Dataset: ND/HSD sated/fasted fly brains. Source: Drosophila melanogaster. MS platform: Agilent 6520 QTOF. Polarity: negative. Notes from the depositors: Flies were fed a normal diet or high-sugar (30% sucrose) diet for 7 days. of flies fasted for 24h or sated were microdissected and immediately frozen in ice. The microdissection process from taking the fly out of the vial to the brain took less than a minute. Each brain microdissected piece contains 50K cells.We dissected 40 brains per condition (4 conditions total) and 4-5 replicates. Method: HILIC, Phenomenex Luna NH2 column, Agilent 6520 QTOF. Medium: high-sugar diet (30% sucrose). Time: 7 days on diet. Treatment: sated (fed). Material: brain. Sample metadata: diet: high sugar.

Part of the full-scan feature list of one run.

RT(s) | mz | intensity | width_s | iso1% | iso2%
9 | 338.900 | 8.5e2 | 6 | - | -
12 | 285.097 | 1.3e3 | 9 | - | -
13 | 398.861 | 7.2e2 | 52 | - | -
15 | 338.894 | 1.0e3 | 8 | - | -
16 | 292.892 | 1.5e3 | 7 | - | -
20 | 397.865 | 7.2e2 | 32 | - | -
23 | 253.017 | 6.8e2 | 12 | - | -
26 | 247.046 | 1.1e3 | 5 | - | -
27 | 285.042 | 1.0e3 | 6 | - | -
29 | 254.904 | 7.0e2 | 18 | - | -
30 | 417.072 | 6.4e2 | 13 | - | -
33 | 120.038 | 7.0e2 | 12 | - | -
34 | 1030.006 | 6.4e2 | 8 | - | -
35 | 136.938 | 1.8e3 | 9 | - | -
35 | 1034.992 | 7.0e2 | 66 | - | -
35 | 691.981 | 6.8e2 | 14 | - | -
36 | 285.045 | 7.0e2 | 7 | - | -
38 | 248.973 | 1.6e3 | 34 | - | -
39 | 247.049 | 9.6e2 | 9 | - | -
39 | 358.879 | 6.6e2 | 15 | - | -
40 | 194.937 | 1.6e3 | 26 | - | -
40 | 193.054 | 1.1e3 | 31 | - | -
41 | 270.878 | 1.1e3 | 11 | - | -
41 | 199.168 | 6.8e2 | 14 | - | -
42 | 235.180 | 7.9e2 | 21 | - | -
43 | 285.049 | 8.0e2 | 9 | - | -
43 | 691.971 | 7.8e2 | 6 | - | -
43 | 177.036 | 6.4e2 | 7 | - | -
45 | 233.044 | 9.7e2 | 8 | - | -
50 | 997.015 | 1.1e3 | 27 | - | -
51 | 338.896 | 8.9e2 | 47 | - | -
51 | 114.926 | 6.7e2 | 54 | - | -
51 | 397.864 | 6.6e2 | 18 | - | -
52 | 249.027 | 6.8e2 | 8 | - | -
52 | 338.899 | 6.8e2 | 11 | - | -
54 | 176.046 | 1.5e3 | 20 | - | -
55 | 257.923 | 6.4e2 | 18 | - | -
61 | 247.049 | 1.2e3 | 21 | - | -
61 | 358.881 | 7.5e2 | 25 | - | -
63 | 233.047 | 9.9e2 | 39 | - | -
63 | 209.070 | 6.4e2 | 4 | - | -
64 | 235.183 | 6.4e2 | 18 | - | -
65 | 156.946 | 9.2e2 | 6 | - | -
71 | 338.901 | 8.5e2 | 12 | - | -
73 | 312.906 | 1.1e3 | 22 | - | -
75 | 233.923 | 1.5e3 | 34 | - | -
75 | 253.019 | 9.6e2 | 20 | - | -
75 | 227.201 | 6.7e2 | 8 | - | -
75 | 209.070 | 6.5e2 | 18 | - | -
77 | 292.890 | 2.0e3 | 44 | - | -
77 | 283.264 | 1.6e3 | 30 | - | -
77 | 417.073 | 8.5e2 | 31 | - | -
77 | 338.895 | 8.2e2 | 24 | - | -
77 | 352.856 | 6.6e2 | 27 | - | -
77 | 293.889 | 6.4e2 | 20 | - | -
78 | 691.974 | 1.1e3 | 24 | - | -
78 | 1042.040 | 1.1e3 | 16 | - | -
78 | 199.168 | 8.8e2 | 13 | - | -
78 | 968.995 | 8.0e2 | 33 | - | -
78 | 1031.980 | 6.9e2 | 46 | - | -
78 | 414.870 | 6.5e2 | 5 | - | -
79 | 156.946 | 1.7e3 | 22 | - | -
79 | 337.898 | 1.2e3 | 54 | - | -
79 | 435.083 | 1.1e3 | 27 | - | -
79 | 212.076 | 8.5e2 | 13 | - | -
79 | 134.973 | 7.4e2 | 30 | - | -
79 | 356.992 | 7.1e2 | 24 | - | -
80 | 233.045 | 1.5e3 | 63 | - | -
80 | 150.934 | 1.0e3 | 11 | - | -
81 | 176.927 | 9.9e2 | 33 | - | -
81 | 152.932 | 7.4e2 | 22 | - | -
81 | 257.924 | 7.4e2 | 18 | - | -
82 | 310.901 | 8.7e2 | 27 | - | -
84 | 212.910 | 8.6e2 | 16 | - | -
84 | 397.863 | 7.3e2 | 21 | - | -
85 | 247.047 | 1.6e3 | 29 | - | -
85 | 335.902 | 1.4e3 | 34 | - | -
85 | 234.922 | 1.1e3 | 30 | - | -
85 | 352.853 | 8.2e2 | 25 | - | -
85 | 195.037 | 7.1e2 | 9 | - | -
85 | 398.861 | 6.4e2 | 23 | - | -
86 | 287.910 | 6.9e2 | 16 | - | -
87 | 285.047 | 1.1e3 | 27 | - | -
88 | 114.924 | 8.2e2 | 29 | - | -
88 | 254.906 | 8.0e2 | 25 | - | -
89 | 270.882 | 1.3e3 | 34 | - | -
89 | 192.902 | 1.3e3 | 41 | - | -
90 | 261.058 | 6.9e2 | 4 | - | -
92 | 135.970 | 8.0e2 | 32 | - | -
92 | 212.913 | 7.8e2 | 11 | - | -
92 | 212.072 | 6.8e2 | 7 | - | -
93 | 177.041 | 1.1e3 | 51 | - | -
93 | 259.919 | 6.4e2 | 34 | - | -
94 | 486.452 | 1.0e3 | 6 | 36 | -
94 | 186.974 | 7.8e2 | 28 | - | -
94 | 434.353 | 6.4e2 | 12 | - | -
95 | 490.412 | 1.1e3 | 14 | 28 | -
95 | 679.549 | 9.8e2 | 10 | - | -
95 | 581.523 | 7.9e2 | 11 | 61 | -
95 | 354.851 | 6.8e2 | 10 | - | -
96 | 156.949 | 1.4e3 | 9 | - | -
96 | 529.460 | 1.4e3 | 9 | - | -
96 | 629.551 | 1.3e3 | 7 | - | -
96 | 654.589 | 1.1e3 | 9 | - | -
96 | 212.075 | 7.2e2 | 11 | - | -
96 | 677.535 | 7.0e2 | 8 | - | -
96 | 386.818 | 6.3e2 | 19 | - | -
97 | 459.327 | 1.2e3 | 10 | - | -
97 | 610.552 | 1.1e3 | 11 | - | -
97 | 743.238 | 1.1e3 | 8 | - | -
97 | 529.465 | 1.1e3 | 12 | - | -
97 | 508.284 | 7.6e2 | 9 | - | -
98 | 714.413 | 1.4e3 | 10 | 51 | -
98 | 235.180 | 1.2e3 | 28 | - | -
99 | 447.133 | 1.8e3 | 14 | 26 | -
99 | 568.502 | 1.1e3 | 7 | - | -
99 | 594.516 | 8.9e2 | 12 | - | -
99 | 534.306 | 7.6e2 | 16 | - | -
99 | 969.006 | 7.4e2 | 15 | - | -
99 | 390.811 | 6.8e2 | 8 | - | -
99 | 439.323 | 6.6e2 | 10 | - | -
100 | 596.331 | 1.1e3 | 9 | 54 | -
100 | 680.317 | 9.4e2 | 13 | - | -
100 | 382.249 | 8.4e2 | 10 | - | -
100 | 759.228 | 7.5e2 | 10 | - | -
100 | 60.993 | 6.4e2 | 5 | - | -
101 | 285.100 | 1.9e3 | 56 | - | -
101 | 314.078 | 1.7e3 | 10 | - | -
101 | 208.070 | 1.5e3 | 72 | - | -
101 | 524.275 | 1.3e3 | 9 | - | -
101 | 515.355 | 1.1e3 | 9 | - | -
101 | 653.299 | 1.1e3 | 13 | 40 | -
101 | 534.488 | 1.1e3 | 10 | - | -
101 | 585.342 | 8.2e2 | 10 | - | -
101 | 562.519 | 7.9e2 | 12 | - | -
101 | 1034.993 | 7.9e2 | 6 | - | -
101 | 554.512 | 6.5e2 | 5 | - | -
102 | 508.473 | 2.1e3 | 9 | 29 | -
102 | 163.112 | 1.6e3 | 7 | - | -
102 | 315.078 | 1.2e3 | 40 | - | -
102 | 258.921 | 9.5e2 | 11 | - | -
102 | 507.488 | 8.3e2 | 7 | - | -
102 | 577.562 | 7.1e2 | 5 | - | -
103 | 242.175 | 1.8e3 | 11 | - | -
103 | 396.346 | 1.2e3 | 10 | - | -
103 | 360.192 | 1.1e3 | 10 | - | -
103 | 576.494 | 1.1e3 | 6 | - | -
103 | 129.091 | 9.7e2 | 38 | - | -
103 | 209.071 | 8.5e2 | 15 | - | -
103 | 614.539 | 8.2e2 | 10 | - | -
103 | 590.485 | 7.9e2 | 9 | - | -
103 | 616.505 | 7.9e2 | 5 | - | -
103 | 618.513 | 7.5e2 | 5 | - | -
103 | 225.187 | 6.8e2 | 5 | - | -
103 | 310.307 | 6.6e2 | 7 | - | -
104 | 417.320 | 2.1e3 | 18 | 26 | -
104 | 402.316 | 1.5e3 | 8 | - | -
104 | 570.472 | 1.5e3 | 9 | - | -
104 | 363.231 | 1.4e3 | 8 | - | -
104 | 585.512 | 1.2e3 | 8 | - | -
104 | 338.271 | 9.6e2 | 7 | - | -
104 | 225.025 | 9.4e2 | 11 | - | -
104 | 546.459 | 9.3e2 | 7 | - | -
104 | 393.263 | 9.3e2 | 7 | - | -
104 | 669.167 | 9.0e2 | 6 | - | -
104 | 613.544 | 8.7e2 | 7 | - | -
104 | 535.362 | 7.5e2 | 5 | - | -
104 | 392.260 | 6.9e2 | 6 | - | -
105 | 377.221 | 1.8e3 | 5 | - | -
105 | 332.233 | 1.6e3 | 8 | 32 | -
105 | 285.100 | 1.6e3 | 17 | - | -
105 | 997.016 | 1.6e3 | 58 | - | -
105 | 725.516 | 8.2e2 | 4 | 73 | -
106 | 361.256 | 1.5e3 | 13 | - | -
106 | 295.246 | 1.5e3 | 11 | - | -
106 | 411.273 | 1.4e3 | 15 | 36 | -
106 | 830.602 | 1.3e3 | 5 | - | -
106 | 253.034 | 1.3e3 | 6 | - | -
106 | 849.605 | 1.1e3 | 33 | - | -
106 | 330.220 | 1.1e3 | 6 | - | -
106 | 379.220 | 9.6e2 | 6 | - | -
106 | 659.475 | 9.4e2 | 5 | - | -
106 | 645.120 | 8.1e2 | 7 | - | -
107 | 804.576 | 1.3e3 | 17 | - | -
107 | 673.478 | 1.3e3 | 34 | - | -
107 | 832.597 | 1.1e3 | 15 | - | -
107 | 768.545 | 1.1e3 | 27 | - | -
107 | 704.463 | 9.2e2 | 18 | - | -
107 | 802.566 | 9.2e2 | 11 | - | -
107 | 722.480 | 7.7e2 | 8 | - | -
108 | 812.544 | 1.7e3 | 31 | - | -
108 | 671.465 | 1.6e3 | 35 | 48 | -
108 | 852.540 | 1.4e3 | 25 | - | -
108 | 880.569 | 7.1e2 | 30 | - | -
109 | 826.535 | 1.0e3 | 20 | 55 | -
109 | 878.555 | 9.7e2 | 29 | 47 | -
109 | 719.468 | 9.2e2 | 6 | - | -
109 | 721.478 | 9.1e2 | 19 | - | -
109 | 767.538 | 8.8e2 | 6 | - | -
109 | 757.546 | 7.5e2 | 7 | - | -
